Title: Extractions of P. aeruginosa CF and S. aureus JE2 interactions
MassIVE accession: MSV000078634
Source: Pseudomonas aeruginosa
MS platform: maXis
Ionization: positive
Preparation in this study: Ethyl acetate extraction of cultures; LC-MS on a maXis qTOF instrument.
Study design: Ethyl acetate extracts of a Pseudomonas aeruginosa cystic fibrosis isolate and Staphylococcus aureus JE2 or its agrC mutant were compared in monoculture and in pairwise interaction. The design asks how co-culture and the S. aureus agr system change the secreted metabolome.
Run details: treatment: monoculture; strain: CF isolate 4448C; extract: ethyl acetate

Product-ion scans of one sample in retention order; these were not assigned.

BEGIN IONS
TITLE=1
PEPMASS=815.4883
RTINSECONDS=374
254.140 52
458.229 48
505.803 49
552.456 43
563.117 38
575.086 51
588.050 45
621.837 39
636.926 45
637.252 42
641.722 41
652.180 41
655.351 41
680.626 41
683.985 52
690.752 42
705.164 45
712.232 43
724.496 49
729.411 38
775.200 38
778.401 46
812.524 60
815.489 999
END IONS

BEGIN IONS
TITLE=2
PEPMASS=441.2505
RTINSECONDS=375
93.071 106
120.109 115
121.060 91
210.092 134
221.073 95
230.922 112
281.169 110
287.134 117
294.274 104
315.137 102
336.239 102
344.238 95
351.200 117
351.238 91
351.727 99
367.193 99
367.406 115
389.991 115
403.018 97
406.983 132
417.302 97
419.051 134
428.236 117
430.261 104
435.212 108
438.243 112
438.737 93
441.252 999
END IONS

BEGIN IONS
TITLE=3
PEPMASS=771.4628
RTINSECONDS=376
155.068 35
169.084 46
177.112 50
213.103 43
261.033 35
288.144 42
351.861 51
432.836 38
505.745 39
576.557 57
597.747 53
601.660 37
621.654 35
680.756 39
685.427 52
690.815 38
712.689 39
715.785 58
748.122 47
767.352 35
769.481 34
771.463 999
END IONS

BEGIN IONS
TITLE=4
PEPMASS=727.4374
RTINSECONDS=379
127.099 39
149.087 29
171.005 32
199.090 33
244.119 30
262.105 33
353.206 35
442.274 41
444.281 32
445.180 32
468.304 29
500.116 35
507.299 35
533.402 30
539.080 32
547.271 35
570.394 35
579.883 42
623.899 36
627.987 32
653.670 32
654.663 32
660.727 30
684.235 36
689.638 35
712.259 32
725.305 32
727.440 999
END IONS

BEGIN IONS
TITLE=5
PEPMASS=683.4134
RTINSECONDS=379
98.858 72
148.076 74
315.872 69
348.238 70
367.156 78
368.153 149
369.176 72
404.890 103
429.320 75
440.727 67
467.232 70
468.816 72
492.305 86
498.311 83
507.792 66
512.197 94
518.749 94
533.328 64
545.438 67
548.413 66
559.985 78
565.798 66
583.685 70
610.303 78
636.750 77
645.291 69
681.082 74
683.410 999
END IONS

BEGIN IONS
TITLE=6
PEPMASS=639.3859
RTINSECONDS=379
103.021 114
111.031 91
118.100 93
121.097 87
124.070 125
147.079 123
155.061 93
261.042 83
262.169 100
284.184 87
317.281 93
325.154 83
349.989 98
353.154 81
354.367 87
364.292 110
365.132 199
388.852 83
417.818 100
439.758 93
458.305 87
458.800 91
506.761 81
517.254 81
577.920 93
584.585 125
589.392 112
639.387 999
END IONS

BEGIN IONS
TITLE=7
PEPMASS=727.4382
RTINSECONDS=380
208.029 47
215.068 31
368.884 40
381.163 38
383.335 36
398.114 36
398.337 45
411.428 34
422.334 31
435.233 35
459.299 34
468.786 41
476.862 33
479.129 34
483.758 33
497.787 43
505.736 33
586.231 31
595.530 35
600.338 32
643.715 39
653.777 40
663.630 37
691.710 34
707.471 42
713.417 34
720.863 35
727.439 999
END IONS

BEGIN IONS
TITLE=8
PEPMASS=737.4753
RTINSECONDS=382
144.052 107
181.105 88
205.097 86
336.115 78
337.145 189
455.336 80
458.199 82
499.280 88
504.904 84
515.197 97
517.915 80
528.760 78
537.099 119
555.966 88
564.771 96
568.262 84
585.225 86
624.839 107
626.367 86
649.839 86
650.326 94
657.411 82
679.739 123
682.689 80
702.604 105
714.172 97
732.144 100
737.479 999
END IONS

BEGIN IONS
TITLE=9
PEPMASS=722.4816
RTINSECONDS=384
121.058 398
130.042 387
133.087 438
172.113 550
207.114 377
260.120 418
270.985 469
301.135 449
331.153 398
367.156 428
373.109 459
409.202 449
410.141 367
423.185 408
441.287 428
443.078 428
448.322 408
488.814 387
507.290 438
546.294 418
549.732 398
567.285 377
580.516 489
632.714 377
636.996 418
647.999 500
649.702 398
722.477 999
END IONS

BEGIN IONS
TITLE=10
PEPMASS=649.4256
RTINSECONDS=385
99.855 64
213.001 62
217.797 59
219.112 65
279.054 65
291.155 70
294.178 97
331.066 71
334.121 80
335.115 410
336.115 97
336.173 65
336.224 62
337.146 999
338.149 394
339.157 120
353.135 77
355.159 71
395.878 73
409.021 62
465.796 70
482.388 80
488.778 86
507.765 64
562.744 64
583.901 62
615.219 67
649.427 348
END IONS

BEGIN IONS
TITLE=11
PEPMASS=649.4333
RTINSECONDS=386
111.104 79
190.230 70
199.979 64
270.798 97
293.929 94
302.130 110
335.115 76
336.116 125
337.093 76
337.145 999
338.146 286
339.142 75
352.881 73
354.041 78
367.157 76
368.147 163
388.284 75
388.880 68
397.483 82
422.334 67
441.822 85
468.803 67
481.259 67
481.746 99
534.708 67
535.242 62
550.755 79
649.424 549
END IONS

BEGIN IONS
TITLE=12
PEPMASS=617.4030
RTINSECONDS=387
131.068 77
133.073 57
149.092 75
173.101 75
211.126 56
235.041 55
245.064 56
247.210 77
250.838 63
289.981 79
301.133 999
301.173 63
302.134 666
319.878 55
336.219 62
336.254 63
337.053 62
337.232 57
339.268 73
388.268 60
412.878 90
425.740 75
444.831 60
447.871 67
449.828 57
491.270 65
509.305 55
617.408 111
END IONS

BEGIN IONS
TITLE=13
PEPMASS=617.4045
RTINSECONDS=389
120.973 67
121.051 80
135.845 88
186.958 67
194.098 67
205.003 89
206.007 88
255.010 88
261.174 65
264.051 80
278.848 71
291.227 60
292.229 76
301.131 999
302.138 344
303.114 62
303.140 60
317.253 68
336.251 93
351.118 73
355.191 73
430.339 65
446.823 75
469.963 63
529.355 68
532.938 63
544.881 80
617.410 125
END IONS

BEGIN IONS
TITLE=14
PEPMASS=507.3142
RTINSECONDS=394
156.061 94
200.083 46
201.100 44
232.088 44
235.130 47
259.139 42
302.134 40
314.854 41
324.823 45
332.839 40
335.852 47
368.873 40
381.180 41
388.257 43
394.940 43
400.847 53
410.903 51
413.307 40
420.842 41
421.220 69
435.229 42
442.308 42
453.143 51
461.763 49
462.884 56
472.426 42
486.173 44
507.313 999
END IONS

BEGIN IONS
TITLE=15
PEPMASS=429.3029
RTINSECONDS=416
124.079 223
147.094 325
233.083 299
254.133 293
297.269 223
315.186 242
324.314 267
330.186 337
331.182 248
335.007 325
340.706 382
350.410 248
376.816 223
388.998 261
399.855 261
426.746 286
427.191 267
429.298 999
END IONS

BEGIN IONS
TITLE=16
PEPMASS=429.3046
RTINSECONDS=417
113.047 143
133.080 136
141.041 118
170.147 133
206.218 118
218.123 95
269.111 95
274.769 123
276.206 110
285.135 133
292.906 108
296.744 123
299.900 123
311.273 136
311.926 102
321.218 123
323.974 92
331.214 166
347.310 108
366.865 128
380.849 128
381.373 187
388.025 154
400.823 100
404.337 97
427.166 108
427.204 100
429.301 999
END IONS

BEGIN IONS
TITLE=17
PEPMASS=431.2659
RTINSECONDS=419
144.069 102
171.146 75
176.998 71
188.095 107
211.033 81
226.944 109
232.121 90
248.113 81
260.008 75
279.893 77
283.269 98
287.195 71
298.193 87
322.217 71
329.175 186
329.662 85
330.179 75
338.421 79
340.207 85
377.376 111
384.387 115
391.152 75
413.388 71
414.254 83
428.761 160
429.258 81
429.305 278
431.267 999
END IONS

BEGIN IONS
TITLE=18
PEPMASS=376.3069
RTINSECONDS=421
65.943 84
118.076 73
166.075 71
166.856 57
195.120 69
202.092 69
209.861 65
212.023 72
220.260 55
231.164 65
240.300 54
243.933 55
255.223 65
277.143 77
306.185 69
312.897 58
326.328 188
326.375 54
327.336 118
328.337 113
340.346 58
341.062 76
342.037 54
373.116 64
373.197 87
374.220 64
374.350 411
376.306 999
END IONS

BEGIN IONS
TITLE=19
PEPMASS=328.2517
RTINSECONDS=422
119.084 56
159.067 117
160.075 48
167.875 58
168.074 47
172.082 57
173.020 49
173.074 84
185.078 47
186.093 84
208.100 49
227.877 47
231.203 53
247.859 55
273.698 46
280.699 48
284.285 47
286.301 63
287.312 46
289.148 48
299.194 54
303.925 61
305.829 47
306.108 64
312.214 57
315.045 54
326.233 339
328.252 999
END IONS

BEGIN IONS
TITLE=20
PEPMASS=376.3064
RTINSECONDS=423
126.017 83
144.068 72
167.152 69
171.018 81
193.162 89
264.158 74
279.839 65
302.940 65
305.068 71
318.957 78
319.867 78
320.888 75
326.343 84
327.343 112
329.872 89
338.883 77
339.344 80
339.374 69
348.832 67
351.312 65
352.903 86
355.218 65
357.856 68
359.869 67
366.876 71
374.281 139
374.350 247
376.306 999
END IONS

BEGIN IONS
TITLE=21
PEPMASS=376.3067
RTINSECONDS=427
94.961 29
161.847 28
179.179 33
191.030 30
198.840 28
227.940 34
234.953 48
277.172 41
311.181 30
321.842 41
327.825 34
327.988 40
329.193 31
331.359 34
342.199 29
345.365 47
348.862 37
350.865 36
352.197 32
354.007 33
355.201 59
360.866 32
363.351 45
371.714 35
374.252 42
374.353 93
374.794 30
376.308 999
END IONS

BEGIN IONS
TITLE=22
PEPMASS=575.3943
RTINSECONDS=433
92.055 51
122.078 62
172.824 48
263.126 70
292.202 52
301.097 45
322.264 42
334.249 59
349.152 52
350.295 44
376.302 53
389.889 47
394.718 56
406.866 47
411.314 58
425.810 54
429.402 47
446.171 53
458.778 57
470.309 53
477.209 45
493.370 52
505.275 51
509.997 44
530.794 44
573.317 69
575.398 999
END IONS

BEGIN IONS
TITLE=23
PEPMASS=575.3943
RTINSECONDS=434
156.126 34
301.149 35
338.161 55
342.870 32
357.220 35
386.967 35
392.452 35
393.197 40
402.786 40
409.681 45
419.088 39
451.171 36
461.784 35
464.423 35
464.852 34
467.004 40
492.830 39
499.044 35
511.535 44
530.780 35
530.964 45
539.473 35
546.187 42
555.445 45
559.453 36
559.731 55
566.314 40
575.393 999
END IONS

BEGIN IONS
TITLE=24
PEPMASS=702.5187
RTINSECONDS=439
197.090 127
298.196 130
336.307 136
337.196 154
348.281 393
349.286 157
350.775 133
352.316 124
375.251 130
376.307 999
377.307 245
419.286 148
461.156 106
500.998 121
513.815 148
527.288 171
550.759 133
569.629 106
580.775 160
606.184 115
618.462 145
631.843 148
634.708 121
637.207 115
639.707 109
644.861 106
657.655 127
672.566 112
END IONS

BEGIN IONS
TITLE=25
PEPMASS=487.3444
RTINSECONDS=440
151.070 95
174.053 90
186.227 65
244.869 69
246.963 69
264.268 77
275.102 77
302.909 90
314.840 62
341.927 60
349.148 60
354.884 60
357.758 69
364.900 74
377.206 62
404.745 60
420.320 86
430.818 62
443.263 67
444.818 77
448.840 79
448.933 76
451.437 60
481.152 90
487.347 999
END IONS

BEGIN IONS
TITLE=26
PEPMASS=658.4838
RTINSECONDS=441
122.078 207
177.110 229
202.095 197
246.273 229
305.123 229
305.169 266
309.166 287
314.727 213
322.389 255
333.184 255
337.141 542
348.282 207
350.157 207
376.241 244
376.303 999
377.309 691
377.462 202
378.315 367
379.331 282
450.900 271
495.817 218
503.768 255
524.772 303
532.965 218
537.717 213
641.465 266
656.196 197
658.486 574
END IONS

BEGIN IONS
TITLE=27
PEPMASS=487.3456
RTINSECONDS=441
75.941 59
186.912 44
213.111 67
226.143 57
226.938 50
275.095 48
283.805 49
305.146 56
338.180 49
338.895 58
357.807 54
365.669 58
370.817 47
374.964 49
376.308 85
398.837 49
410.806 47
416.091 46
425.194 45
431.818 47
442.157 59
444.667 55
449.996 55
461.019 46
464.852 49
466.552 45
484.874 73
487.346 999
END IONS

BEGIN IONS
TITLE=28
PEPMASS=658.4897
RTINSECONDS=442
132.963 338
190.939 302
305.155 280
337.150 302
339.161 338
348.273 323
352.302 288
376.307 999
377.311 316
445.822 331
449.794 402
459.284 359
482.222 323
483.814 331
499.885 388
575.248 338
578.724 374
596.701 309
607.523 316
612.818 331
615.310 345
641.469 518
642.478 288
643.528 410
646.222 367
651.702 316
652.704 381
658.489 611
END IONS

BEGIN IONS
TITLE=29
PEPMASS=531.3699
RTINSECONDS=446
173.120 33
207.051 30
254.136 26
291.226 27
331.127 34
340.346 25
374.821 42
378.452 44
389.850 31
408.868 31
411.193 29
416.843 38
425.210 31
439.174 27
457.194 32
460.784 37
465.083 26
488.998 28
491.815 25
500.317 26
503.482 31
515.757 26
518.994 34
523.333 27
524.809 33
528.765 27
529.296 27
531.370 999
END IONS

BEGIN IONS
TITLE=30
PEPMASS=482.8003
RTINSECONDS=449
132.894 670
135.055 578
154.121 723
155.041 697
166.085 578
188.087 578
212.984 736
232.100 618
252.932 670
254.276 709
283.167 631
351.995 670
390.851 670
393.379 604
397.888 999
407.822 762
422.825 749
427.964 841
433.396 894
440.940 552
448.343 775
448.545 683
455.192 880
466.307 618
467.025 539
479.804 723
480.532 618
481.043 565
END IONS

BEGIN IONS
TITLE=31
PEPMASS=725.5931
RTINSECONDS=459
160.022 40
164.088 38
219.027 50
224.274 53
262.166 46
275.991 42
283.025 41
319.971 37
329.052 46
332.356 44
355.273 392
355.428 49
356.264 67
363.040 38
369.282 47
371.246 49
374.292 999
374.837 38
375.296 318
376.301 42
377.379 39
432.907 38
559.255 47
613.922 48
640.638 50
685.422 39
721.480 75
722.495 74
END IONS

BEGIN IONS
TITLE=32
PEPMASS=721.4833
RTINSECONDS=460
156.026 60
220.088 53
250.161 52
282.268 73
317.171 70
344.393 58
349.033 64
353.373 55
355.274 99
356.273 63
373.966 62
374.294 999
375.292 197
412.866 58
437.187 88
477.766 70
500.330 66
570.257 64
577.527 60
578.493 66
600.840 56
617.102 55
657.722 75
662.718 58
671.653 55
702.218 59
718.866 60
721.486 672
END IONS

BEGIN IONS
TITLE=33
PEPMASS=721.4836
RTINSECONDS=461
49.015 45
144.056 46
266.148 57
353.318 57
353.771 44
355.272 104
370.855 46
374.101 47
374.291 999
374.671 59
375.294 253
408.277 45
458.165 47
491.241 47
492.777 46
497.738 51
525.251 47
533.268 44
577.500 71
579.778 47
613.217 52
622.502 52
640.603 48
661.433 56
661.643 46
675.434 62
680.138 45
721.489 635
END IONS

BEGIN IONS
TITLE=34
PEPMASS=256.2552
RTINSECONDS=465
82.977 60
95.046 69
102.083 66
103.085 59
112.059 54
123.066 52
124.006 57
138.111 56
144.130 56
153.021 58
158.159 54
160.085 59
160.970 56
167.911 53
168.828 53
175.142 53
182.888 58
192.134 61
208.118 56
210.932 61
211.068 57
216.922 118
225.098 60
230.913 61
234.933 69
235.939 64
243.948 68
256.256 999
END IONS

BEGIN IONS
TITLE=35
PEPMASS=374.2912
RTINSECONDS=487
122.052 25
134.062 26
198.809 39
226.842 29
240.917 27
240.988 28
258.118 26
276.232 23
294.349 28
295.015 28
296.861 27
298.213 29
304.977 22
305.259 37
311.020 32
315.235 25
336.170 23
336.827 25
338.209 25
338.308 24
339.158 26
339.884 27
356.272 23
365.722 24
372.332 22
374.292 999
END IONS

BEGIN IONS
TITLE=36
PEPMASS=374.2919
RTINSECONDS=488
67.028 40
141.065 45
157.091 46
180.137 42
200.021 44
203.177 58
228.993 40
237.182 51
249.092 59
253.265 43
255.010 54
255.137 46
285.121 40
292.260 40
304.251 46
304.890 50
311.179 62
312.176 50
325.933 72
327.048 45
329.184 51
341.085 60
351.294 55
354.007 51
355.679 57
356.284 42
357.197 60
374.292 999
END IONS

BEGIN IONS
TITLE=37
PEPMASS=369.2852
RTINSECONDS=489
134.942 85
136.925 60
156.136 60
172.071 84
215.060 63
251.125 57
268.256 73
281.166 55
299.183 67
301.245 103
301.733 60
304.253 90
319.209 63
320.213 46
321.217 55
324.329 82
334.278 59
335.765 63
339.224 81
366.220 63
367.225 47
367.259 85
369.287 999
END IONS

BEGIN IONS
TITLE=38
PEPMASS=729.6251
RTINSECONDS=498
61.063 55
177.110 47
236.946 37
268.142 40
268.758 55
271.181 45
298.151 38
319.234 54
374.299 84
375.284 59
376.308 999
377.308 407
378.302 114
423.222 36
513.345 42
551.713 38
563.254 52
595.748 42
596.822 36
599.802 42
643.698 42
664.764 38
667.718 37
685.391 36
685.425 42
686.422 29
708.699 37
END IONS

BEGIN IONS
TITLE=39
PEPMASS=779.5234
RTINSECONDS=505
236.147 86
287.111 77
362.839 69
376.302 84
398.289 77
427.232 86
452.791 105
472.270 92
480.541 82
480.790 65
579.787 65
591.709 65
630.318 73
674.188 88
706.100 67
707.005 80
762.183 71
762.953 73
779.527 999
END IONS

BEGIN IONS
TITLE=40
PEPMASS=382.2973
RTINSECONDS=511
122.074 63
129.097 77
135.122 63
156.168 84
159.063 159
163.129 65
172.078 65
172.100 75
173.078 109
181.805 66
186.088 72
200.108 63
203.839 70
238.225 107
252.894 63
263.124 92
270.176 73
282.693 66
284.192 65
285.017 109
286.309 68
295.149 60
333.264 49
355.353 65
359.877 77
380.251 89
382.297 999
END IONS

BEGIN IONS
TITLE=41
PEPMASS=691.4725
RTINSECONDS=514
235.145 22
283.179 21
283.242 19
322.682 18
348.275 19
376.294 23
382.953 19
462.007 18
466.711 25
478.763 21
484.152 20
491.740 25
514.749 19
529.286 20
540.555 19
554.844 19
558.775 20
560.517 22
562.286 19
578.202 22
582.181 25
596.783 21
617.759 18
625.799 20
663.215 18
665.385 19
681.483 19
691.476 999
END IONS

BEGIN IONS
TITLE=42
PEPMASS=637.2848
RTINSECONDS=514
148.117 88
189.153 80
227.037 89
234.053 73
240.042 105
254.974 71
265.080 77
305.186 77
307.188 75
311.245 80
311.287 88
321.243 89
330.276 141
337.012 486
338.059 82
340.879 77
393.069 173
394.063 182
413.801 71
421.296 82
466.097 80
503.956 86
525.170 127
538.008 100
581.218 280
582.223 75
635.378 109
637.287 999
END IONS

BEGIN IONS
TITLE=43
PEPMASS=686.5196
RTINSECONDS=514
111.106 593
119.084 780
134.097 655
221.135 593
247.051 999
270.143 718
318.232 609
330.925 577
358.828 562
393.884 577
409.810 765
450.030 640
462.803 609
492.870 624
552.157 640
553.237 593
553.289 655
554.376 686
566.148 624
567.683 702
570.632 718
586.068 609
597.435 577
618.700 624
623.764 609
640.638 749
683.485 609
686.521 999
END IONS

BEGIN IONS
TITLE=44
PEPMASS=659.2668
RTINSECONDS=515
197.015 58
220.780 37
262.153 40
351.267 39
366.960 43
383.147 40
391.161 94
431.231 45
439.185 62
473.400 40
473.694 43
494.453 46
495.264 45
514.217 49
530.909 45
552.517 38
555.365 40
556.721 52
597.732 42
606.925 43
624.386 59
638.710 45
640.289 39
640.935 54
651.489 48
656.258 50
656.426 53
659.266 999
END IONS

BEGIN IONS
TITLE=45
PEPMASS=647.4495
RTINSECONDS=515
191.911 40
263.111 34
317.193 40
365.882 38
398.778 36
478.741 34
487.319 44
542.532 42
547.504 33
548.715 44
553.064 34
557.962 33
577.872 42
581.624 32
583.747 41
592.745 37
594.699 38
621.311 37
622.314 37
624.863 33
626.671 37
626.845 41
627.817 38
630.478 38
637.278 34
644.366 36
645.746 37
647.449 999
END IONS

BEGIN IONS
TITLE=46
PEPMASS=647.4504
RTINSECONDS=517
243.908 22
259.870 24
291.189 21
310.143 22
311.842 25
332.211 26
405.154 26
407.272 25
430.294 23
453.003 33
473.300 22
484.997 25
490.743 22
527.205 26
534.952 22
555.895 24
559.053 23
577.934 24
581.227 37
582.282 25
604.094 21
626.048 25
637.268 27
640.699 22
643.381 21
645.386 28
645.923 24
647.449 999
END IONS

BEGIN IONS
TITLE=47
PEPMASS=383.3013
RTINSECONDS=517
56.053 60
99.983 83
114.981 62
118.083 72
119.080 67
159.064 96
166.085 76
172.074 77
173.072 146
215.936 88
232.919 79
268.902 65
270.899 74
290.890 89
293.755 70
296.844 67
321.121 79
326.235 65
335.859 69
341.989 84
345.321 65
346.294 76
353.876 62
354.963 62
363.871 88
368.651 81
380.918 79
383.303 999
END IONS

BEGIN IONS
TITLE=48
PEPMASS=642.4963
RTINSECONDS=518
147.113 218
148.117 223
324.669 218
337.017 573
337.126 294
338.016 502
339.010 254
353.204 264
355.882 254
394.070 533
397.078 289
413.044 294
470.097 259
495.808 243
526.168 284
527.166 355
528.696 233
540.092 218
582.223 492
583.240 279
589.808 233
599.207 228
604.696 223
615.570 243
619.750 264
638.290 461
639.299 999
640.290 249
END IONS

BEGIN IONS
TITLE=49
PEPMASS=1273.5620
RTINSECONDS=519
338.015 65
393.055 73
393.092 95
394.074 63
437.257 69
474.786 65
522.827 68
525.166 73
526.219 89
540.374 76
567.546 63
581.224 468
582.230 249
583.214 63
594.821 65
595.666 65
637.285 999
638.141 71
638.282 315
638.378 81
639.283 213
639.330 84
640.316 71
659.279 68
1112.675 68
1226.779 87
1231.636 66
1273.559 229
END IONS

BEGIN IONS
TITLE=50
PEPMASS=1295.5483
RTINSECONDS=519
269.124 35
365.829 32
392.215 39
553.851 35
581.219 54
637.290 113
638.302 49
648.206 38
658.128 51
658.963 35
659.150 38
659.267 999
659.438 32
660.273 310
661.033 33
661.270 48
662.265 48
663.256 32
671.353 35
674.828 33
677.264 35
679.246 32
700.295 33
787.417 32
977.370 39
978.423 76
1182.256 36
1295.531 163
END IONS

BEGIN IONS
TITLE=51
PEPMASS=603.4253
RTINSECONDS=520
127.146 27
178.939 27
219.174 26
225.136 34
246.151 34
265.865 30
367.216 29
373.293 30
390.333 26
399.187 28
400.369 27
403.333 35
436.966 27
444.256 25
463.167 31
483.753 44
488.092 29
533.319 28
541.092 30
563.854 34
564.024 34
566.518 30
572.664 31
593.273 35
598.389 25
599.436 25
601.528 30
603.425 999
END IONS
